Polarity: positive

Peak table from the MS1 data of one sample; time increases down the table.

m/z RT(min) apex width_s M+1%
324.048 0.37 4.2e3 2 -
112.997 0.37 2.0e4 2 -
129.063 0.37 7.5e3 1 -
136.046 0.37 5.6e3 1 -
274.090 0.38 3.0e4 2 -
543.134 0.38 2.9e4 2 20
298.050 0.38 1.7e4 2 -
471.060 0.38 1.4e4 1 -
292.101 0.38 1.4e4 2 -
487.027 0.38 1.1e4 2 -
244.078 0.38 9.1e3 2 -
370.047 0.38 6.0e3 2 -
369.250 0.38 5.7e3 2 25
509.015 0.38 4.7e3 2 -
138.053 0.38 4.2e3 2 -
102.089 0.38 1.3e4 1 -
705.188 0.38 9.8e3 2 25
308.091 0.38 6.4e3 2 -
276.116 0.38 4.9e3 2 -
471.326 0.38 4.7e3 2 -
329.189 0.38 4.1e3 2 -
202.128 0.39 2.3e4 2 -
348.068 0.39 2.2e4 2 10
360.222 0.39 1.8e4 2 -
238.162 0.39 1.7e4 1 -
247.199 0.39 1.5e4 2 -
363.185 0.39 1.4e4 2 -
542.365 0.39 1.4e4 1 29
247.041 0.39 1.2e4 3 -
345.214 0.39 9.2e3 2 -
271.683 0.39 9.1e3 2 -
343.206 0.39 8.9e3 2 -
386.237 0.39 7.6e3 2 -
272.173 0.39 6.3e3 2 -
231.138 0.39 6.0e3 2 -
283.161 0.39 5.9e3 2 -
318.211 0.39 5.8e3 2 -
851.263 0.39 5.6e3 2 37
430.231 0.39 5.4e3 2 -
397.215 0.39 5.1e3 1 -
233.024 0.39 4.5e3 5 -
443.184 0.39 4.2e3 2 -
483.254 0.39 4.2e3 2 -
315.199 0.39 4.1e3 3 -
125.068 0.40 2.4e4 2 -
112.048 0.40 1.5e4 2 -
361.183 0.40 1.4e4 2 -
259.134 0.40 1.4e4 2 -
170.073 0.40 1.3e4 2 -
166.081 0.40 1.1e4 2 -
346.039 0.40 1.1e4 2 -
182.057 0.40 9.8e3 7 -
324.057 0.40 7.6e3 2 -
304.158 0.40 7.4e3 2 -
159.059 0.40 6.4e3 2 -
188.125 0.40 6.0e3 2 -
416.242 0.40 5.9e3 1 -
273.000 0.40 5.5e3 2 -
111.052 0.40 5.5e3 2 -
221.029 0.40 5.4e3 3 -
176.124 0.40 5.2e3 1 -
325.153 0.40 5.2e3 1 -
234.131 0.40 4.8e3 2 -
375.220 0.40 4.5e3 2 36
174.146 0.40 1.1e4 2 -
405.205 0.41 1.1e4 2 -
279.089 0.41 7.2e3 8 -
204.380 0.41 5.5e3 1 -
199.187 0.41 4.9e3 129 -
207.986 0.41 4.2e3 2 -
131.927 0.41 6.3e3 9 -
172.954 0.41 6.0e3 5 -
161.977 0.42 7.1e3 8 -
265.020 0.42 1.9e4 6 -
176.119 0.42 4.8e3 3 -
130.523 0.43 7.0e3 8 -
136.929 0.43 2.3e4 9 -
218.148 0.43 8.9e3 6 -
139.528 0.43 6.3e3 8 -
185.112 0.43 4.9e3 6 -
193.928 0.44 6.9e3 9 -
223.959 0.44 4.5e3 8 -
236.070 0.45 2.2e4 7 -
218.980 0.45 1.1e4 6 -
182.054 0.46 5.8e3 4 -
195.965 0.46 1.7e4 9 -
172.972 0.47 5.7e3 1 -
128.948 0.48 1.7e4 8 -
165.043 0.49 4.2e3 7 -
167.010 0.50 6.4e3 7 -
118.120 0.50 6.1e3 2 -
112.004 0.50 4.3e3 6 -
151.034 0.51 4.3e3 9 -
139.015 0.51 4.2e3 5 -
130.963 0.51 9.3e3 5 -
160.985 0.51 6.0e3 4 -
273.951 0.51 4.6e3 3 -
255.942 0.51 4.1e3 6 -
146.025 0.52 4.2e3 4 -
182.983 0.52 4.1e3 7 -
140.999 0.52 2.3e4 3 -
88.020 0.52 1.7e4 1 -
299.041 0.52 1.3e4 3 -
100.110 0.52 1.2e4 1 -
231.906 0.52 1.1e4 1 -
280.093 0.52 1.1e4 2 -
125.069 0.53 2.8e4 3 -
160.132 0.53 1.2e4 2 -
159.967 0.53 7.7e3 5 -
152.054 0.53 4.7e3 2 -
202.037 0.53 8.8e3 2 -
161.012 0.54 1.1e4 2 -
515.141 0.54 7.8e3 1 49
186.113 0.54 5.1e3 2 -
112.050 0.54 2.6e4 2 -
361.182 0.54 1.5e4 2 -
113.034 0.54 1.0e4 1 -
324.058 0.54 8.6e3 1 -
517.261 0.54 7.6e3 2 -
596.169 0.54 4.7e3 2 59
484.114 0.54 4.4e3 2 -
259.134 0.55 1.4e4 2 -
174.148 0.55 7.9e3 2 -
146.995 0.55 5.2e3 3 -
346.036 0.55 5.1e3 3 -
362.004 0.55 4.9e3 3 -
170.012 0.55 3.0e4 3 5
152.002 0.55 3.0e4 2 6
201.007 0.55 2.8e4 2 8
110.974 0.55 2.5e4 2 -
236.070 0.55 2.4e4 2 -
128.986 0.55 2.4e4 1 -
226.961 0.55 2.3e4 3 -
136.023 0.55 1.8e4 2 -
309.049 0.55 1.7e4 2 8
119.019 0.55 1.3e4 2 -
154.034 0.55 7.5e3 2 -
173.011 0.55 7.4e3 2 -
316.986 0.55 7.3e3 2 -
139.018 0.55 7.0e3 3 -
206.032 0.55 6.7e3 4 -
191.980 0.55 6.7e3 3 -
167.512 0.55 6.6e3 3 -
260.043 0.55 5.6e3 1 -
353.012 0.55 5.0e3 2 -
180.543 0.55 5.0e3 3 -
354.937 0.55 4.5e3 3 -
346.997 0.56 2.6e4 3 -
265.023 0.56 1.8e4 7 -
392.999 0.56 9.5e3 2 15
158.506 0.56 9.5e3 2 -
220.023 0.56 8.0e3 3 -
183.007 0.56 7.7e3 2 -
167.508 0.56 7.4e3 2 -
174.004 0.56 5.9e3 2 -
377.025 0.56 5.6e3 2 29
365.003 0.56 5.3e3 3 -
244.968 0.56 5.0e3 3 -
211.035 0.56 5.0e3 2 -
267.979 0.56 4.6e3 3 -
185.027 0.56 4.4e3 1 -
248.939 0.56 4.1e3 3 -
145.049 0.56 8.4e3 2 -
261.054 0.56 5.8e3 3 -
247.057 0.56 5.6e3 2 -
302.968 0.57 1.3e4 3 -
231.138 0.57 8.8e3 2 28
261.057 0.57 5.9e3 9 -
96.044 0.57 5.1e3 2 -
461.269 0.58 8.8e3 3 26
360.224 0.58 6.2e3 3 -
258.943 0.59 8.2e3 4 -
272.967 0.59 7.8e3 4 -
324.044 0.59 5.7e3 2 -
308.088 0.59 4.6e3 6 -
137.320 0.60 2.4e4 2 -
237.989 0.60 1.5e4 5 -
193.002 0.60 1.4e4 4 -
205.020 0.60 1.1e4 3 -
108.513 0.60 4.7e3 3 -
374.025 0.60 4.4e3 2 -
295.065 0.60 8.4e3 3 14
117.520 0.60 6.7e3 3 -
404.018 0.63 4.8e3 8 -
347.022 0.63 4.3e3 4 -
229.152 0.63 5.5e3 4 -
273.955 0.63 5.0e3 4 -
404.012 0.63 4.3e3 3 -
128.951 0.65 1.9e4 322 -
203.049 0.65 5.5e3 4 -
405.207 0.66 1.5e4 3 -
282.119 0.66 9.4e3 3 -
223.032 0.67 7.2e3 5 -
218.977 0.67 5.1e3 7 -
278.020 0.67 4.5e3 2 -
236.992 0.68 2.6e4 4 -
136.014 0.68 1.6e4 2 -
158.154 0.68 1.6e4 3 -
154.042 0.68 1.3e4 3 -
286.089 0.68 5.0e3 4 -
